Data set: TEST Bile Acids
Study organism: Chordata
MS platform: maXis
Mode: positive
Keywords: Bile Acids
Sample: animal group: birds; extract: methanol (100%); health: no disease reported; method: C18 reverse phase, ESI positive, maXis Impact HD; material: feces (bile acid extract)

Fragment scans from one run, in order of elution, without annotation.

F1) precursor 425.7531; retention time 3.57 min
124.0832 8
133.0855 100
136.0742 5
177.1129 17
200.1272 6
221.1407 15
239.1521 10
283.1769 7
286.1809 6
423.1537 8

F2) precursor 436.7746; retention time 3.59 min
133.0860 100
134.0914 9
175.0988 15
177.1110 59
217.1047 9
221.1402 21
239.1539 10
283.1772 18
331.1711 15
419.2239 10

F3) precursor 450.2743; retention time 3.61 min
111.0704 8
115.0762 5
124.0810 6
133.0863 100
159.1024 5
177.1126 45
201.1648 4
221.1408 9
239.1456 5
283.1760 11

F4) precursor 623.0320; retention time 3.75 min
393.9706 23
413.9755 12
415.9725 14
455.9872 19
475.9930 21
477.9893 38
540.0066 100
541.0103 11
558.0164 30
623.0314 90

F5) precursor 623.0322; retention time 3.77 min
393.9697 21
413.9757 12
415.9719 12
455.9863 17
475.9932 23
477.9878 36
540.0051 100
541.0086 11
558.0162 32
623.0312 100

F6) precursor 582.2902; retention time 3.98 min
148.0023 12
208.0644 12
239.1800 10
300.1252 16
305.1573 100
306.1631 26
457.2739 37
458.2920 9
514.1694 22
532.1824 11

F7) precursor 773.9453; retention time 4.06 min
208.0632 18
337.2517 23
462.2662 100
463.2695 29
464.2680 8
480.2771 16
498.2876 23
499.2903 7
516.2980 44
517.3014 13

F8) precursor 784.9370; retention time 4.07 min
337.2518 19
462.2664 94
463.2693 28
480.2778 14
498.2879 24
516.2977 44
517.3016 14
520.2698 17
538.2802 100
539.2838 29

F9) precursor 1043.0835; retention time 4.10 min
462.2659 34
463.2687 11
480.2750 12
498.2867 22
516.2969 76
517.3002 22
538.2798 100
539.2822 31
1031.5881 25
1032.5938 16

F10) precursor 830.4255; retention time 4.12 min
208.0635 4
255.1123 50
256.1147 8
283.1075 16
284.1099 3
315.1330 100
316.1365 18
317.1396 3
337.2535 3
462.2666 7

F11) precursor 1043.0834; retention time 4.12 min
462.2666 34
463.2697 11
480.2768 11
498.2877 24
516.2985 76
517.3008 22
538.2809 100
539.2833 31
1031.5903 25
1032.5924 15

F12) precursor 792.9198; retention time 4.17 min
208.0627 26
337.2518 29
462.2662 100
463.2708 27
480.2788 12
498.2882 16
500.2153 14
516.2973 29
518.2237 8
538.2797 20

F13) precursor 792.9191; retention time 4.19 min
208.0638 27
337.2516 27
338.2566 10
462.2668 100
463.2699 29
480.2779 12
498.2882 14
500.2119 15
516.2966 21
538.2817 20

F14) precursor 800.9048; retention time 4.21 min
208.0630 19
337.2535 32
462.2673 100
463.2705 27
480.2788 15
498.2897 14
516.1870 12
516.2964 28
534.1976 21
552.2073 14

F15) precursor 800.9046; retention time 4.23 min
208.0621 20
337.2528 32
338.2558 10
462.2680 100
463.2687 27
480.2741 11
498.2884 10
516.2961 26
534.1949 15
552.2103 12

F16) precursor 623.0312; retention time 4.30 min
331.9537 11
393.9702 17
413.9768 11
415.9728 12
455.9862 17
475.9934 19
477.9882 35
540.0053 91
558.0167 30
623.0312 100

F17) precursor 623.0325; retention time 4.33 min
393.9707 17
413.9759 12
415.9712 13
455.9866 17
475.9935 20
477.9892 36
540.0054 96
541.0107 12
558.0173 31
623.0314 100

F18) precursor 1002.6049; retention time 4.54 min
201.1633 1
339.2671 2
464.2821 100
465.2856 33
466.2839 9
467.2843 2
482.2928 14
483.2964 5
484.2933 1
500.3032 3

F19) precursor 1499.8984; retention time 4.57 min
464.2817 100
465.2843 34
482.2934 66
483.2966 31
484.2965 9
500.3046 43
501.3100 19
999.6020 64
1000.6057 38
1001.6033 18

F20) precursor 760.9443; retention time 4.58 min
184.0731 65
464.2833 100
465.2864 24
466.2838 9
482.2913 10
486.2620 22
504.2751 20
522.2857 57
523.2866 25
524.2827 9

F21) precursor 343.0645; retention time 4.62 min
123.0247 33
274.0441 16
276.0397 8
297.0552 26
298.0616 12
315.0690 66
316.0733 9
317.0698 9
325.0520 10
343.0657 100

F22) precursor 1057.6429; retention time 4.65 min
379.2980 7
464.2814 15
500.3000 5
504.3139 100
505.3174 32
506.3158 8
522.3254 29
523.3265 10
540.3343 12
558.3481 12

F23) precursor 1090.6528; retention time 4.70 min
379.2998 5
504.3127 100
505.3154 30
506.3119 6
522.3243 41
523.3303 13
540.3328 15
541.3372 5
558.3458 12
580.3270 5

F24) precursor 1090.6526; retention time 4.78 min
502.2975 9
504.3136 100
505.3162 31
506.3150 10
520.3087 13
522.3248 94
523.3280 24
524.3290 8
540.3362 19
558.3450 12

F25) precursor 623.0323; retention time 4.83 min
393.9701 19
413.9768 14
415.9715 12
455.9868 14
475.9933 18
477.9891 35
540.0061 93
541.0083 11
558.0170 32
623.0314 100

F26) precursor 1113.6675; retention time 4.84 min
502.2984 13
504.3141 37
505.3185 10
520.3084 14
522.3248 100
523.3267 30
524.3298 7
540.3349 35
541.3402 12
558.3442 18

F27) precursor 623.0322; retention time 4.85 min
393.9698 24
413.9758 17
415.9717 14
455.9868 19
475.9932 24
477.9891 37
540.0063 100
541.0081 12
558.0161 38
623.0320 98

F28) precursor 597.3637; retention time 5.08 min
187.1519 7
213.1666 8
241.1922 8
259.2037 6
349.2857 27
350.2829 9
367.3000 100
368.2980 33
385.3091 22
543.3384 6

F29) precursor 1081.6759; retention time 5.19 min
504.3139 77
505.3193 34
506.3293 79
544.3062 23
546.3258 28
561.2836 31
562.3143 100
563.3211 31
564.3294 75
565.3312 32

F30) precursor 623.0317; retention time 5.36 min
331.9525 10
393.9701 17
413.9753 11
415.9705 11
455.9851 15
475.9922 17
477.9877 36
540.0059 91
558.0158 30
623.0316 100
